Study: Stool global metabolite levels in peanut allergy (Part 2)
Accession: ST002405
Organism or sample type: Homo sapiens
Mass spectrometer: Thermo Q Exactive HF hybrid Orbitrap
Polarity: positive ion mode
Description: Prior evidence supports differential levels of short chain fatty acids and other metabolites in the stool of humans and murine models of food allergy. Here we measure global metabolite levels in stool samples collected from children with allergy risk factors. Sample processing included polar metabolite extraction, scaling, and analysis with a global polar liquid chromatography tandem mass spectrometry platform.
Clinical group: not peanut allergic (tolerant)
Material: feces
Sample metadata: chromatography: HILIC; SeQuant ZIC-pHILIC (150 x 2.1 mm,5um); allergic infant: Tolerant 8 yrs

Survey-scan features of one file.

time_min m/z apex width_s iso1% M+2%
15.15 148.1335 2.4e5 17 - -
15.15 163.1234 1.6e5 40 - -
15.17 167.1183 1.5e5 78 - -
15.26 106.0690 6.1e5 30 - -
15.26 149.1077 4.1e5 35 - -
15.26 89.0426 3.9e5 29 - -
15.26 237.1605 1.3e5 24 14 -
15.28 120.1023 5.8e5 26 - -
15.28 89.1080 2.2e5 93 - -
15.28 203.1759 1.7e5 18 - -
15.30 137.1077 1.5e5 20 - -
15.32 89.0716 3.2e5 24 - -
15.39 179.1183 1.6e5 35 - -
15.48 227.1392 8.6e5 20 - -
15.50 117.1027 4.7e5 18 - -
15.50 375.1927 2.0e5 27 - -
15.50 228.1343 1.7e5 17 - -
15.54 106.0867 6.7e5 28 - -
15.54 97.9920 2.2e5 34 - -
15.54 132.1216 1.7e5 4 - -
15.56 100.0762 4.9e5 32 - -
15.58 137.9842 1.3e5 34 - -
15.58 228.1351 1.3e5 20 - -
15.60 375.1896 2.0e5 27 15 -
15.63 97.9919 2.2e5 10 - -
15.63 104.0881 1.6e5 9 - -
15.65 104.1265 2.2e5 9 - -
15.73 123.0921 3.9e5 29 3 -
15.77 197.1287 2.9e5 18 9 -
15.77 104.0880 2.1e5 11 - -
15.79 104.1262 1.8e5 5 - -
15.79 213.0989 1.4e5 20 - -
15.81 104.0715 4.7e5 8 - -
15.81 97.9919 2.4e5 10 - -
15.83 88.1127 1.8e5 46 - -
15.83 163.1332 1.5e5 18 - -
15.85 234.0774 4.3e5 51 - -
15.85 104.1266 1.9e5 11 - -
15.87 153.1025 7.4e5 28 - -
15.87 195.1133 2.3e5 28 - -
15.87 191.1397 1.3e5 20 - -
15.90 72.0816 3.2e5 104 - -
15.90 75.1005 2.1e5 25 - -
15.94 217.1539 1.5e5 11 10 -
15.96 156.0773 2.0e5 11 - -
15.98 197.1289 4.2e5 42 - -
15.98 238.1552 3.3e5 18 - -
15.98 97.9919 2.3e5 18 - -
15.98 217.1552 1.8e5 14 8 -
15.98 137.9843 1.6e5 39 - -
15.98 213.0987 1.4e5 24 - -
16.00 90.0556 6.5e5 101 2 -
16.02 122.0717 3.8e5 8 - -
16.09 294.1799 2.0e5 22 19 -
16.11 163.1333 2.0e5 14 - -
16.15 294.1822 2.1e5 21 18 -
16.17 219.1706 8.0e5 19 4 -
16.17 144.0482 1.5e5 13 - -
16.17 200.1397 1.4e5 19 - -
16.24 166.1077 3.5e5 27 - -
16.24 239.1392 3.3e5 19 - -
16.24 253.1550 3.3e5 15 10 -
16.24 147.1132 1.8e5 23 - -
16.37 253.1548 2.9e5 18 - -
16.41 134.1179 2.9e5 13 - -
16.41 236.1845 1.5e5 57 - -
16.41 267.1064 1.4e5 45 - -
16.43 104.0712 6.6e5 91 - -
16.43 144.0481 3.0e5 30 - -
16.43 239.1391 2.3e5 14 - -
16.43 135.0920 2.1e5 17 - -
16.47 137.9842 2.0e5 18 - -
16.47 120.1023 1.7e5 27 - -
16.50 266.1152 7.8e5 30 2 2
16.56 270.1813 3.3e5 19 11 -
16.56 267.1085 1.5e5 34 13 -
16.58 123.0920 5.9e5 27 3 -
16.58 135.0921 3.1e5 38 - -
16.58 236.1836 1.6e5 47 - -
16.60 120.9727 1.4e5 61 - -
16.67 213.0987 1.7e5 36 - -
16.67 219.1708 1.5e5 7 - -
16.71 270.1820 1.8e5 8 - -
16.73 234.0775 2.3e5 18 - -
16.78 130.0867 1.8e5 54 - -
16.86 257.1504 1.7e5 23 12 -
16.89 213.0990 1.8e5 61 - -
16.95 122.0717 2.4e5 8 - -
16.97 138.0917 2.8e5 39 - -
16.97 97.9919 2.7e5 84 - -
16.97 121.0652 2.4e5 32 - -
16.97 153.1027 1.3e5 21 - -
16.99 216.1565 1.9e5 18 - -
17.01 88.0763 3.0e5 47 - -
17.12 168.9463 3.7e5 80 - -
17.12 202.9219 1.5e5 70 - -
17.19 102.0919 8.0e5 27 - -
17.19 171.1131 2.5e5 174 8 -
17.19 180.0448 1.9e5 80 - -
17.19 122.0068 1.3e5 70 - -
17.21 209.1288 5.0e5 17 7 -
17.21 186.9444 1.4e5 85 13 -
17.25 238.1555 1.5e5 9 - -
17.25 240.1423 1.3e5 22 - -
17.27 180.1022 3.5e5 48 7 -
17.27 146.1179 1.7e5 26 - -
17.29 236.1844 1.6e5 45 - -
17.29 70.0659 1.4e5 8 - -
17.34 104.1075 5.9e5 27 - -
17.36 328.1879 1.6e5 37 - -
17.43 167.1182 4.9e5 26 - -
17.43 70.0659 3.9e5 8 5 -
17.43 76.0764 3.4e5 24 - -
17.43 183.1132 2.5e5 28 11 -
17.43 133.0693 1.7e5 7 - -
17.43 317.1691 1.5e5 26 - -
17.45 205.1377 1.6e5 19 - -
17.45 198.1240 1.5e5 16 - -
17.49 133.0697 2.0e5 6 - -
17.51 287.1607 4.2e5 23 11 -
17.51 213.0989 1.7e5 24 - -
17.51 225.1241 1.6e5 34 - -
17.53 133.1247 1.9e5 10 - -
17.53 328.1849 1.6e5 37 - -
17.55 70.0659 5.7e5 19 - -
17.58 287.1590 3.9e5 22 - -
17.58 180.0447 1.6e5 11 - -
17.58 225.1225 1.6e5 31 16 -
17.58 198.1242 1.4e5 15 - -
17.60 177.0614 6.6e5 23 3 -
17.60 134.0946 1.8e5 23 - -
17.60 205.1381 1.7e5 16 13 -
17.60 217.0529 1.3e5 17 - -
17.62 133.1257 2.3e5 11 7 -
17.68 289.1515 1.9e5 45 - -
17.68 186.1433 1.5e5 19 - -
17.70 289.1493 2.0e5 45 - -
17.82 213.1238 1.7e5 10 - -
17.85 234.0776 2.0e5 27 7 -
17.87 236.1843 1.7e5 56 - -
17.91 236.1833 1.6e5 44 - -
17.98 137.9842 2.0e5 24 - -
18.04 247.1839 1.5e5 18 13 -
18.11 317.1709 3.7e5 16 11 -
18.11 213.0988 1.7e5 48 - -
18.13 90.0920 5.3e5 40 3 -
18.13 234.0775 2.0e5 26 - -
18.15 100.0763 2.5e5 84 - -
18.17 319.1611 7.3e5 30 6 -
18.24 152.1285 3.4e5 173 - -
18.24 317.1711 2.0e5 8 13 -
18.26 299.1603 3.3e5 20 10 -
18.32 189.1349 2.8e5 26 - -
18.39 234.0773 1.7e5 18 - -
18.41 90.0556 4.3e5 46 - -
18.41 168.9464 3.2e5 67 - -
18.41 152.0921 3.0e5 26 - -
18.41 146.9807 2.9e5 206 - -
18.41 299.1610 2.2e5 10 - -
18.47 122.0067 1.6e5 71 - -
18.49 236.1840 2.0e5 31 6 -
18.51 120.9727 1.5e5 57 - -
18.58 333.1652 2.4e5 23 14 -
18.65 333.1664 2.3e5 10 14 -
18.65 186.9444 1.5e5 67 - -
18.65 202.9219 1.4e5 31 - -
18.73 169.0973 1.9e5 17 - -
18.73 106.0868 1.5e5 22 - -
18.73 144.1136 1.4e5 28 - -
18.75 97.9919 3.3e5 61 - -
18.75 137.9842 2.2e5 18 - -
18.75 180.0447 1.8e5 79 - -
18.78 76.0764 3.0e5 26 - -
18.84 95.0610 2.2e5 27 - -
18.88 304.1593 1.8e5 9 - -
18.93 87.1004 1.5e5 33 - -
18.99 123.0556 6.9e5 26 - -
19.03 234.0761 2.1e5 22 - -
19.03 147.1441 1.6e5 5 - -
19.03 180.0446 1.4e5 15 - -
19.05 204.1345 3.4e5 20 - -
19.05 234.0775 2.9e5 16 - -
19.05 213.0984 2.4e5 13 14 -
19.08 166.0866 1.4e5 22 - -
19.10 147.1450 4.8e5 6 - -
19.14 256.1018 1.3e5 32 - -
19.16 147.0803 8.1e5 6 8 -
19.16 147.1448 5.9e5 8 - -
19.16 236.1847 1.8e5 90 - -
19.18 256.0996 1.5e5 28 - -
19.18 171.1243 1.3e5 21 - -
19.20 204.1345 3.2e5 12 - -
19.20 337.1835 1.6e5 29 - -
19.22 359.1623 1.7e5 31 - -
19.25 213.0985 3.2e5 15 - -
19.25 315.2014 2.9e5 22 19 -
19.25 149.5973 2.4e5 24 - -
19.25 146.6896 2.3e5 7 - -
19.25 147.5379 2.0e5 16 - -
19.25 130.1134 1.6e5 8 - -
19.29 358.2016 6.1e5 32 12 8
19.29 315.1989 3.1e5 25 17 -
19.31 147.1439 3.0e5 7 - -
19.31 236.1830 2.1e5 86 - -
19.31 136.0971 1.9e5 20 - -
19.31 147.1771 1.6e5 9 - -
19.31 294.2230 1.5e5 19 - -
19.31 74.0608 1.4e5 27 - -
19.33 147.1780 1.4e5 25 - -
19.35 188.1760 4.1e5 33 - -
19.35 214.0909 2.1e5 30 - -
19.35 204.1348 1.9e5 7 - -
19.35 146.9808 1.5e5 10 - -
19.35 137.1036 1.4e5 10 - -
19.37 115.0871 1.6e5 40 9 -
19.39 170.0985 2.1e5 27 - -
19.41 358.1991 6.4e5 34 - -
19.41 337.1804 2.3e5 26 18 -
19.41 146.6896 2.2e5 12 - -
19.41 359.1658 1.8e5 31 - -
19.41 147.0491 1.4e5 22 - -
19.41 180.0447 1.3e5 11 - -
19.43 133.0975 4.4e5 10 - -
19.43 115.0869 2.2e5 25 6 -
19.43 123.0559 1.9e5 12 - -
19.43 204.1351 1.3e5 10 - -
19.45 136.0973 1.8e5 13 - -
19.47 255.0982 4.5e5 10 - -
19.49 293.2191 4.8e5 5 - -
19.51 85.0848 4.2e5 37 - -
19.51 100.0763 3.4e5 22 - -
19.53 213.0988 3.5e5 26 - -
19.53 214.0912 1.5e5 16 - -
19.53 170.0986 1.4e5 9 - -
19.55 93.0706 1.3e5 22 - -
19.57 147.1454 5.0e5 16 - -
19.66 234.0778 2.3e5 37 8 -
19.68 147.0814 1.7e5 15 - -
19.70 83.0611 4.6e5 101 - -
19.72 133.0975 7.0e5 36 - -
19.74 213.0987 1.6e5 22 11 -
19.91 111.0922 2.3e5 41 - -
20.02 189.1350 3.2e5 16 4 -
20.08 189.1348 2.7e5 23 - -
20.11 176.1395 3.5e5 28 - -
20.13 202.9219 1.3e5 21 - -
20.17 137.9843 2.1e5 51 - -
20.19 101.1160 1.5e5 45 - -
20.30 146.9808 2.9e5 59 - -
20.30 176.1165 2.1e5 24 8 -
20.32 213.0985 1.9e5 24 8 -
20.32 169.0975 1.6e5 70 - -
20.32 122.0068 1.3e5 39 12 -
20.34 180.0447 2.4e5 28 - -
20.42 184.1245 4.4e5 24 - -
20.58 213.0989 1.6e5 35 9 -
20.64 88.0763 1.3e5 5 - -
20.92 213.0989 1.3e5 29 - -
20.94 236.1842 1.8e5 61 - -
20.97 133.0976 1.9e5 31 - -
21.03 202.9219 2.3e5 26 - -
21.03 88.0763 1.9e5 368 - -
21.05 133.0976 1.8e5 62 - -
21.10 120.9727 2.1e5 56 - -
21.10 122.0068 1.9e5 56 - -
21.23 236.1842 1.9e5 38 7 -
21.43 146.9807 3.1e5 357 3 -
21.83 234.0776 1.6e5 50 6 -
21.85 202.9219 2.3e5 92 - -
21.85 156.1136 2.1e5 45 - -
21.93 236.1840 2.1e5 47 - -
22.00 120.9727 2.3e5 77 - -
22.00 122.0068 2.0e5 116 - -
22.00 74.0608 1.3e5 106 - -
22.22 137.9842 3.3e5 286 - -
22.30 186.9445 2.0e5 298 - -
22.30 236.1838 1.8e5 47 - -
22.41 234.0775 1.6e5 31 - -
22.46 236.1842 1.7e5 9 5 -
22.48 213.0986 1.7e5 85 - -
22.50 234.0776 1.7e5 25 - -
22.61 141.1025 3.2e5 58 - -
22.70 157.0975 3.5e5 45 - -
22.98 234.0776 1.6e5 26 - -
23.02 236.1841 2.1e5 28 - -
23.20 236.1838 1.7e5 22 6 -
23.27 213.0986 1.9e5 63 - -
23.27 234.0768 1.3e5 23 7 -
23.42 116.0711 2.2e5 161 - -
23.59 130.0978 5.6e5 48 - -
23.61 234.0774 1.7e5 29 6 8
23.61 122.0067 1.6e5 85 - -
23.74 236.1839 2.0e5 43 - -
23.77 202.9219 2.4e5 153 - -
23.77 120.9727 1.9e5 86 - -
23.85 189.1794 1.9e5 159 - -
23.85 234.0777 1.6e5 17 - -
23.96 213.0987 1.7e5 38 8 -
24.00 157.1703 3.1e5 93 5 -
24.00 236.1839 2.2e5 51 - -
24.00 234.0773 1.4e5 13 - -
24.25 97.9919 5.0e5 465 - -
24.25 180.0448 1.8e5 73 - -
24.25 234.0774 1.4e5 23 - -
24.25 162.9295 1.3e5 235 - -
24.27 236.1844 1.6e5 16 9 -
24.31 120.9727 1.7e5 51 - -
24.33 143.0400 1.5e5 98 - -
24.33 74.0608 1.3e5 166 - -
24.57 236.1839 2.3e5 31 - -
24.57 143.0400 1.5e5 48 - -
24.90 147.1132 1.8e5 132 - -
24.90 234.0775 1.6e5 40 - -
24.90 122.0067 1.5e5 28 - -
24.98 213.0987 1.9e5 114 - -
25.01 234.0773 1.7e5 24 - -
25.24 236.1839 2.1e5 26 - -
25.24 202.9218 1.4e5 9 - -
25.41 234.0775 1.7e5 10 6 -
25.41 202.9218 1.3e5 37 - -
25.48 234.9181 1.8e5 22 - -
25.59 234.0773 2.0e5 21 - -
25.61 181.1086 1.6e5 53 - -
25.85 87.1004 2.6e5 274 - -
25.89 104.1268 2.7e5 244 - -
25.89 234.0775 1.9e5 10 - -
25.89 143.0400 1.4e5 42 - -
26.08 213.0987 1.8e5 31 - -
26.16 234.9181 2.4e5 13 - -
26.16 234.0775 2.4e5 17 5 -
26.16 236.1840 2.2e5 58 - -
26.32 106.9720 4.7e5 28 - -
26.34 234.9182 3.4e5 16 - -
26.34 137.9842 2.5e5 109 - -
26.34 105.0428 2.1e5 37 - -
26.36 180.0882 4.0e5 47 5 -
26.36 236.1839 2.0e5 19 - -
26.38 234.0774 2.5e5 47 5 -
26.38 163.0618 2.4e5 45 - -
26.38 116.0823 1.6e5 20 - -
26.53 234.9184 2.3e5 17 - -
26.68 143.0400 1.6e5 17 - -
26.84 116.0711 1.7e5 91 - -
26.86 213.0987 2.0e5 68 - -
26.88 143.0400 2.0e5 37 - -
26.88 202.9219 1.5e5 38 - -
26.90 236.1842 2.5e5 13 - -
27.03 234.0774 1.6e5 16 - -
27.10 119.0400 1.7e5 52 - -
27.14 236.1838 2.3e5 51 - -
27.23 184.9203 1.9e5 11 - -
27.23 147.1132 1.3e5 34 - -
27.29 236.1835 2.4e5 23 - -
27.32 86.9093 5.6e5 26 - -
27.34 200.8942 1.4e5 14 - -
27.53 236.1838 2.0e5 36 7 -
27.55 122.9460 1.8e5 52 - -
27.57 94.9133 1.7e5 8 - -
27.57 94.9468 1.5e5 8 - -
27.57 176.8325 1.3e5 7 - -
27.64 322.8565 1.5e5 29 5 -
27.64 260.8586 1.5e5 28 - -
27.66 216.8681 6.2e5 28 - -
27.66 314.7863 3.9e5 19 - -
27.66 538.7426 1.6e5 19 - -
27.66 322.8594 1.3e5 29 6 -
27.68 376.7867 5.3e5 19 - -
27.68 238.8756 4.4e5 20 2 19
27.68 438.7870 4.0e5 19 5 30
27.68 180.8718 3.6e5 20 - -
27.68 140.9179 2.9e5 23 - -
27.68 234.8391 2.0e5 20 - -
27.68 476.7465 1.5e5 18 5 47
27.68 476.7419 1.5e5 20 5 47
27.68 316.7841 1.3e5 20 - -
27.68 360.8153 1.3e5 26 - -
27.70 234.8406 1.8e5 22 - -
27.70 260.8565 1.4e5 28 - -
27.70 638.7038 1.3e5 12 - -
27.72 376.7887 5.0e5 15 4 31
27.72 314.7880 4.1e5 11 - -
27.72 298.8122 2.0e5 25 - -
27.72 538.7473 1.4e5 10 15 50
27.72 243.9815 1.3e5 31 - -
27.74 298.8146 1.8e5 25 - -
27.74 81.9885 1.5e5 28 - -
27.74 94.9141 1.5e5 8 - -
27.78 94.9136 1.9e5 6 - -
27.84 94.9469 1.9e5 9 - -
27.84 194.8773 1.6e5 34 - -
27.86 94.9132 1.5e5 10 - -
27.90 94.9471 1.4e5 5 - -
28.05 74.0720 1.5e5 37 - -
28.20 143.0400 1.4e5 16 - -
28.25 116.0711 1.4e5 26 - -
28.36 146.9807 1.8e5 106 - -
28.42 184.9204 1.5e5 24 - -
28.51 89.1080 1.9e5 30 - -
28.62 236.1841 2.5e5 57 4 -
28.84 234.0775 1.6e5 29 - -
29.04 202.9218 1.3e5 9 - -
29.13 236.1839 2.5e5 21 - -
29.31 202.9222 1.7e5 9 - -
29.42 234.0777 2.2e5 24 - -
